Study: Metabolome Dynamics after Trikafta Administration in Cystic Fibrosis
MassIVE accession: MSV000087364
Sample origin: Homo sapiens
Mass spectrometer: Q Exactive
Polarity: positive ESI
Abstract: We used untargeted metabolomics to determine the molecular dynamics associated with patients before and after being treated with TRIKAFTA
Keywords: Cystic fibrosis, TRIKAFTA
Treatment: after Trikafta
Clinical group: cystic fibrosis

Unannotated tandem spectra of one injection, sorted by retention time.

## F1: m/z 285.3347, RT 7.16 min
{57.0701, 627}
{60.0810, 1595}
{116.9713, 880}
{210.8842, 560}
{233.9003, 970}
{261.8956, 1018}
{285.3341, 10000}

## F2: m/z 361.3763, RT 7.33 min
{57.0701, 876}
{63.8990, 626}
{70.0652, 1302}
{88.0757, 2006}
{119.0857, 928}
{260.0289, 756}
{331.3485, 1000}
{361.3763, 10000}
